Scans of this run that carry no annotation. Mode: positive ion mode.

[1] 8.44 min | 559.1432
80.9433 : 35 / 223.0637 : 100 / 266.9983 : 34 / 281.1693 : 39 / 283.1873 : 43 / 301.0577 : 56 / 339.2527 : 35 / 355.0739 : 38

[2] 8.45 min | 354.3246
61.0122 : 6 / 71.0706 : 7 / 81.0652 : 5 / 82.0634 : 5 / 85.0462 : 6 / 86.0955 : 14 / 101.0387 : 5 / 124.9988 : 35 / 166.0564 : 5 / 184.0714 : 100 / 185.0741 : 6 / 222.1251 : 5 / 264.2672 : 44 / 265.2732 : 10

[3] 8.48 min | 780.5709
86.0950 : 5 / 124.9977 : 1 / 146.9803 : 25 / 184.0717 : 100 / 185.0750 : 5 / 465.2369 : 2 / 575.5043 : 10 / 576.5046 : 4 / 597.4861 : 28 / 598.4902 : 11 / 599.4893 : 2 / 666.4821 : 1 / 721.4793 : 31 / 722.4808 : 14 / 723.4885 : 4 / 725.5609 : 2

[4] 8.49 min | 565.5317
85.0998 : 13 / 93.0675 : 9 / 95.0836 : 16 / 97.1001 : 18 / 107.0840 : 22 / 109.0997 : 13 / 111.1148 : 15 / 121.0993 : 19 / 123.1156 : 12 / 135.1140 : 17 / 139.1100 : 16 / 149.1302 : 50 / 153.1260 : 14 / 163.1473 : 32 / 165.1615 : 11 / 191.1769 : 9 / 199.1701 : 9 / 247.1631 : 11 / 247.2395 : 51 / 248.2440 : 9 / 265.2504 : 100 / 266.2547 : 12 / 283.2628 : 10 / 339.2493 : 98 / 340.2514 : 18 / 341.2547 : 11 / 529.4924 : 13 / 563.4208 : 34

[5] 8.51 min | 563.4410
95.0839 : 6 / 135.1177 : 6 / 149.1290 : 5 / 163.0165 : 6 / 247.1658 : 7 / 247.2390 : 12 / 248.1715 : 10 / 248.2469 : 5 / 265.2448 : 5 / 310.3091 : 5 / 339.2495 : 100 / 340.2487 : 19 / 343.1943 : 7 / 410.3086 : 4 / 560.1230 : 6 / 560.5115 : 5 / 561.1287 : 6 / 561.4157 : 4

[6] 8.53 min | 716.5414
73.0270 : 8 / 89.0562 : 6 / 124.0830 : 5 / 133.0867 : 6 / 145.1215 : 16 / 177.1103 : 5 / 184.0715 : 77 / 185.0719 : 7 / 191.1245 : 9 / 337.2698 : 7 / 447.2696 : 7 / 575.5026 : 100 / 576.5111 : 32 / 577.5136 : 10 / 713.4484 : 7

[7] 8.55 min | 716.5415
81.0675 : 8 / 89.0566 : 8 / 95.0847 : 5 / 100.1272 : 6 / 133.0877 : 11 / 147.0993 : 6 / 177.1104 : 13 / 184.0710 : 57 / 200.9501 : 5 / 239.2358 : 5 / 263.2351 : 10 / 313.2674 : 7 / 333.1945 : 6 / 337.2071 : 5 / 457.3132 : 6 / 478.3533 : 5 / 575.5042 : 100 / 576.5045 : 42 / 577.5109 : 13 / 666.4938 : 7 / 684.6886 : 6

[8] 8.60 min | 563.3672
337.2047 : 16 / 339.2523 : 100 / 391.1765 : 17 / 561.1161 : 24 / 561.3451 : 23

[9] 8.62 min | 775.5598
86.0942 : 4 / 104.1067 : 1 / 124.9979 : 2 / 133.0828 : 2 / 145.0971 : 1 / 146.9797 : 9 / 164.0081 : 3 / 184.0712 : 100 / 185.0754 : 3 / 233.8120 : 1 / 385.2728 : 8 / 386.2790 : 2 / 387.2910 : 2 / 465.2415 : 2 / 573.4844 : 1 / 575.5044 : 5 / 595.4728 : 2 / 596.4781 : 1 / 597.4847 : 12 / 598.4905 : 2 / 633.5256 : 1 / 719.4574 : 2 / 721.4769 : 13 / 722.4830 : 2 / 731.5041 : 2 / 732.5017 : 1

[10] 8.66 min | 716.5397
81.0657 : 2 / 83.0837 : 2 / 85.1006 : 2 / 89.0582 : 5 / 95.0837 : 5 / 101.0940 : 2 / 109.0980 : 3 / 115.1090 : 2 / 123.1142 : 6 / 133.0828 : 5 / 177.1123 : 3 / 180.1166 : 2 / 181.0816 : 2 / 184.0720 : 24 / 185.0711 : 2 / 186.1284 : 3 / 187.1360 : 2 / 191.1266 : 3 / 208.1379 : 3 / 239.2320 : 3 / 263.2376 : 7 / 282.2789 : 2 / 306.2772 : 5 / 337.2725 : 3 / 555.3471 : 2 / 575.5017 : 100 / 576.5071 : 44 / 577.5150 : 6

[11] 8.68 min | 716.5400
89.0582 : 4 / 109.0998 : 6 / 123.1147 : 4 / 124.9989 : 2 / 133.0827 : 3 / 158.0976 : 2 / 176.9445 : 2 / 184.0715 : 22 / 239.2344 : 3 / 263.2352 : 2 / 264.2361 : 2 / 282.2746 : 2 / 306.2780 : 2 / 313.2776 : 3 / 387.2273 : 2 / 407.2322 : 2 / 519.3139 : 3 / 540.8486 : 2 / 575.3810 : 2 / 575.5013 : 100 / 576.5072 : 57 / 577.5139 : 9

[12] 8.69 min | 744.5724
87.0438 : 6 / 89.0583 : 12 / 95.0842 : 9 / 99.1158 : 7 / 109.0969 : 10 / 135.1149 : 8 / 146.9781 : 7 / 177.1080 : 6 / 184.0716 : 95 / 263.2366 : 6 / 337.2607 : 5 / 364.2651 : 7 / 385.2703 : 13 / 410.2444 : 5 / 462.2218 : 5 / 464.5187 : 5 / 519.3104 : 6 / 558.4923 : 5 / 601.5176 : 58 / 602.5171 : 17 / 603.5314 : 100 / 604.5345 : 25 / 605.5439 : 10 / 666.4883 : 8

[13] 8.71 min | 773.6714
89.0557 : 3 / 103.0744 : 3 / 120.9648 : 2 / 133.0852 : 5 / 135.1167 : 3 / 146.9839 : 5 / 158.0908 : 3 / 164.0078 : 3 / 177.1062 : 2 / 184.0722 : 100 / 185.0758 : 6 / 263.1861 : 2 / 385.2764 : 17 / 386.2758 : 6 / 387.2811 : 5 / 390.2800 : 3 / 417.2462 : 2 / 549.3007 : 2 / 595.4682 : 6 / 597.4796 : 2 / 611.5546 : 3 / 633.5286 : 4 / 719.4691 : 6 / 720.4731 : 2 / 731.4993 : 9 / 732.4934 : 4

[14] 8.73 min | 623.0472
267.9404 : 4 / 331.9503 : 6 / 351.9564 : 8 / 373.9607 : 5 / 393.9693 : 15 / 413.9748 : 7 / 415.9719 : 9 / 455.9864 : 17 / 475.9958 : 15 / 477.9883 : 32 / 478.9856 : 6 / 540.0054 : 100 / 541.0094 : 9 / 558.0168 : 34

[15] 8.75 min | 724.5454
86.0947 : 3 / 89.0586 : 2 / 95.0854 : 1 / 119.0845 : 1 / 124.9995 : 1 / 133.0863 : 1 / 146.9788 : 1 / 184.0715 : 100 / 185.0727 : 2 / 203.1797 : 1 / 266.2831 : 3 / 269.2239 : 1 / 279.2662 : 1 / 330.2781 : 1 / 361.2733 : 21 / 362.2761 : 7 / 363.2763 : 1 / 364.2587 : 4 / 365.2650 : 2 / 542.4905 : 9 / 543.5013 : 3 / 583.5095 : 1 / 666.4830 : 15 / 667.4847 : 4 / 668.4976 : 1

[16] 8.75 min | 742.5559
89.0574 : 9 / 95.0848 : 6 / 103.0741 : 7 / 109.1011 : 7 / 121.0998 : 6 / 133.0856 : 8 / 147.1000 : 12 / 161.1204 : 6 / 164.0070 : 17 / 165.0107 : 6 / 177.1128 : 6 / 184.0719 : 76 / 263.2320 : 8 / 306.2764 : 7 / 385.2802 : 7 / 558.4910 : 5 / 574.3321 : 6 / 594.3843 : 5 / 599.5027 : 13 / 601.5207 : 100 / 602.5225 : 48 / 603.5361 : 76 / 604.5374 : 46 / 605.4952 : 6 / 664.0383 : 5 / 666.5140 : 5 / 682.4759 : 6 / 703.4644 : 7

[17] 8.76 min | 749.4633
86.0949 : 7 / 93.0679 : 6 / 107.0855 : 6 / 133.0996 : 7 / 146.9779 : 7 / 151.0814 : 5 / 164.0041 : 6 / 177.1076 : 7 / 184.0728 : 39 / 203.1752 : 9 / 307.3018 : 10 / 330.2780 : 6 / 361.2736 : 100 / 362.2788 : 18 / 385.2740 : 20 / 392.2922 : 20 / 568.5125 : 17 / 569.5057 : 11 / 570.5184 : 13 / 571.5184 : 6 / 604.5433 : 7 / 609.5259 : 17 / 610.5304 : 12 / 611.5452 : 10 / 692.4974 : 36 / 693.4996 : 8 / 694.5158 : 27 / 746.5013 : 11

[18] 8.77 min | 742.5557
83.0825 : 5 / 89.0572 : 4 / 101.0943 : 4 / 103.0757 : 8 / 120.9649 : 6 / 133.0845 : 11 / 159.1383 : 4 / 164.0056 : 11 / 165.1612 : 4 / 173.0961 : 4 / 184.0715 : 24 / 186.1267 : 4 / 230.1518 : 6 / 265.2500 : 7 / 313.2757 : 6 / 341.3061 : 5 / 353.1529 : 4 / 417.2430 : 4 / 548.8470 : 5 / 559.4677 : 3 / 597.4919 : 3 / 598.4814 : 4 / 599.4926 : 5 / 601.5167 : 100 / 602.5194 : 34 / 603.5334 : 43 / 604.5339 : 11 / 605.4884 : 5

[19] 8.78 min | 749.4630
119.0858 : 6 / 120.9614 : 6 / 121.0994 : 7 / 129.0675 : 6 / 133.0852 : 8 / 147.0974 : 6 / 184.0711 : 49 / 203.1782 : 8 / 269.2256 : 13 / 307.2982 : 7 / 354.2798 : 6 / 361.2727 : 100 / 362.2758 : 19 / 385.2732 : 12 / 392.2922 : 24 / 463.2215 : 6 / 568.5076 : 29 / 569.5118 : 7 / 570.5262 : 20 / 604.5563 : 10 / 609.5247 : 19 / 610.5274 : 11 / 611.5330 : 8 / 692.5056 : 29 / 693.5044 : 9 / 694.5251 : 20 / 703.4628 : 12 / 746.5159 : 10

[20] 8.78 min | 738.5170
69.0707 : 7 / 81.0682 : 8 / 89.0583 : 17 / 95.0850 : 7 / 101.0946 : 14 / 120.9669 : 8 / 133.0833 : 13 / 134.0881 : 6 / 148.1055 : 7 / 151.1445 : 8 / 164.0060 : 20 / 184.0702 : 42 / 215.1350 : 5 / 235.1584 : 6 / 237.1082 : 8 / 308.2944 : 6 / 337.2737 : 6 / 399.2377 : 5 / 490.8018 : 6 / 575.5090 : 7 / 576.4997 : 10 / 597.5066 : 7 / 599.4942 : 7 / 600.3639 : 6 / 601.5178 : 100 / 602.5194 : 38 / 695.4580 : 6 / 696.4619 : 6

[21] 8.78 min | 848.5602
86.0967 : 6 / 89.0595 : 7 / 115.1089 : 6 / 145.0791 : 7 / 146.9783 : 5 / 158.0896 : 7 / 184.0710 : 100 / 186.0821 : 6 / 275.9746 : 9 / 305.9823 : 9 / 420.8846 : 5 / 478.3219 : 5 / 597.4809 : 9 / 722.4836 : 6 / 778.5355 : 13 / 779.5917 : 10 / 780.5551 : 48 / 781.5605 : 13 / 786.5011 : 6 / 788.5672 : 7 / 789.5611 : 8 / 791.5868 : 6 / 792.6263 : 6 / 841.8071 : 5 / 845.5925 : 5

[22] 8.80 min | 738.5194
73.0258 : 7 / 89.0592 : 7 / 95.0820 : 7 / 103.0738 : 11 / 109.0995 : 6 / 129.0874 : 6 / 133.0835 : 12 / 164.0079 : 18 / 177.1087 : 6 / 184.0726 : 30 / 185.0740 : 18 / 282.2809 : 7 / 337.2704 : 7 / 340.7915 : 6 / 341.3049 : 5 / 575.5219 : 5 / 597.4913 : 12 / 598.4851 : 7 / 599.5043 : 13 / 601.5199 : 100 / 602.5235 : 40 / 682.4776 : 6 / 695.4604 : 10 / 695.5413 : 5 / 738.5096 : 15

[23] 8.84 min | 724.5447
86.0949 : 4 / 89.0588 : 5 / 91.0542 : 5 / 93.0683 : 5 / 95.0842 : 5 / 103.0749 : 3 / 107.0845 : 4 / 119.0836 : 4 / 121.0976 : 4 / 129.0540 : 4 / 133.0853 : 3 / 135.1146 : 3 / 184.0713 : 100 / 185.0724 : 4 / 203.1789 : 10 / 266.2836 : 8 / 279.2715 : 5 / 287.2344 : 3 / 330.2768 : 3 / 361.2730 : 65 / 362.2739 : 17 / 364.2593 : 20 / 365.2570 : 3 / 542.4925 : 13 / 543.4923 : 3 / 583.5078 : 5 / 666.4835 : 9 / 667.4946 : 4

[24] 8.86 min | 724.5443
89.0579 : 6 / 93.0685 : 6 / 95.0835 : 4 / 97.0639 : 4 / 119.0832 : 9 / 121.1005 : 8 / 129.0555 : 3 / 133.0831 : 4 / 133.0964 : 4 / 135.1163 : 3 / 184.0715 : 100 / 203.1775 : 7 / 266.2826 : 6 / 269.2264 : 3 / 279.2665 : 12 / 330.2789 : 4 / 361.2724 : 77 / 362.2761 : 20 / 363.2791 : 4 / 364.2604 : 25 / 365.2606 : 6 / 438.2963 : 5 / 542.4896 : 13 / 543.4969 : 5 / 583.5104 : 5 / 666.4856 : 9 / 667.4863 : 4 / 668.5057 : 6

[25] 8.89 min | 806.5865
86.0952 : 4 / 89.0579 : 1 / 146.9794 : 15 / 177.1103 : 1 / 184.0714 : 100 / 185.0754 : 5 / 186.0752 : 1 / 599.5101 : 1 / 601.5240 : 4 / 602.5204 : 2 / 621.4847 : 5 / 622.4958 : 2 / 623.5024 : 13 / 624.5017 : 6 / 625.5067 : 1 / 626.5952 : 1 / 745.4786 : 5 / 746.4821 : 3 / 747.4920 : 17 / 748.4971 : 7 / 749.5167 : 2 / 750.5734 : 2 / 751.5843 : 1 / 804.5529 : 8

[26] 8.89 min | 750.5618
89.0588 : 9 / 119.0844 : 5 / 121.0999 : 5 / 161.1301 : 4 / 177.1068 : 4 / 184.0713 : 83 / 203.1792 : 11 / 269.2223 : 9 / 307.2969 : 5 / 361.2715 : 100 / 362.2769 : 23 / 363.2820 : 5 / 385.2688 : 7 / 387.2898 : 6 / 390.2786 : 16 / 392.2902 : 15 / 568.5051 : 12 / 570.5226 : 10 / 607.4968 : 5 / 609.5243 : 29 / 610.5270 : 12 / 611.5353 : 6 / 692.5010 : 13 / 694.5128 : 12 / 695.5169 : 6 / 704.4644 : 5 / 747.5139 : 7 / 747.5705 : 6

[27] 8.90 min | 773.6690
89.0595 : 6 / 124.9958 : 3 / 133.0842 : 5 / 145.1224 : 4 / 146.9774 : 8 / 159.1333 : 4 / 164.0029 : 5 / 184.0719 : 100 / 185.0786 : 9 / 186.0751 : 4 / 239.1595 : 3 / 253.1542 : 4 / 385.2708 : 10 / 387.2819 : 8 / 392.2899 : 5 / 573.4996 : 3 / 595.4620 : 3 / 629.5547 : 13 / 630.5535 : 5 / 635.5345 : 5 / 636.5526 : 3 / 637.5525 : 4 / 719.4749 : 4 / 720.5253 : 4 / 729.4834 : 8 / 730.4825 : 4 / 731.4925 : 5 / 770.4944 : 4

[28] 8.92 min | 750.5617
93.0678 : 4 / 95.0842 : 5 / 105.0680 : 7 / 109.0998 : 5 / 117.0679 : 4 / 132.0869 : 5 / 184.0722 : 95 / 185.0739 : 4 / 203.1784 : 9 / 269.2283 : 6 / 279.2656 : 5 / 287.2387 : 5 / 361.2715 : 100 / 362.2762 : 25 / 363.2755 : 6 / 387.2881 : 6 / 390.2740 : 16 / 391.2811 : 4 / 392.2917 : 10 / 484.2821 : 4 / 568.5077 : 8 / 609.5228 : 32 / 610.5264 : 12 / 611.5414 : 5 / 692.4987 : 5 / 694.5183 : 14 / 695.5166 : 4 / 747.5059 : 10

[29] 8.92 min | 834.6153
86.0967 : 4 / 184.0717 : 100 / 185.0748 : 6 / 186.0770 : 4 / 236.2357 : 41 / 254.2453 : 8 / 255.2480 : 3 / 264.2670 : 14 / 265.2686 : 4 / 474.4636 : 14 / 475.4709 : 5 / 476.4760 : 3 / 492.4776 : 57 / 493.4835 : 22 / 494.4891 : 3 / 652.6000 : 5 / 654.5421 : 3 / 771.4700 : 5 / 773.5062 : 5 / 776.6032 : 13 / 777.5854 : 8 / 778.5440 : 4 / 778.6166 : 8 / 780.5475 : 10 / 781.5621 : 3 / 816.5840 : 14 / 817.5898 : 8 / 832.5964 : 13

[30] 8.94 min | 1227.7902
186.0763 : 6 / 204.0854 : 76 / 205.0882 : 6 / 366.1377 : 8 / 502.4944 : 5 / 520.5095 : 100 / 521.5127 : 39 / 522.5063 : 6 / 528.1958 : 5 / 538.5199 : 53 / 539.5304 : 13 / 540.5122 : 6 / 682.5602 : 6 / 690.2485 : 13 / 700.5766 : 5 / 780.5585 : 5 / 806.5647 : 11 / 836.6757 : 5 / 844.6130 : 8 / 845.6182 : 7 / 862.6250 : 12 / 1006.6716 : 25 / 1007.6802 : 16 / 1024.6903 : 13 / 1025.6538 : 4 / 1025.7274 : 6 / 1209.7552 : 9 / 1210.7449 : 8

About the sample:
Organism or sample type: Homo sapiens
MS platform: maXis
Study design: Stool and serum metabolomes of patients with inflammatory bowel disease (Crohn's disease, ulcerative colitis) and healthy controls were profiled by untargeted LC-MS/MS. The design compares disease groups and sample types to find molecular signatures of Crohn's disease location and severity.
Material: blood serum
Clinical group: inflammatory bowel disease
Project: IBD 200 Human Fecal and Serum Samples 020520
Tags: human, fecal, IBD
Repository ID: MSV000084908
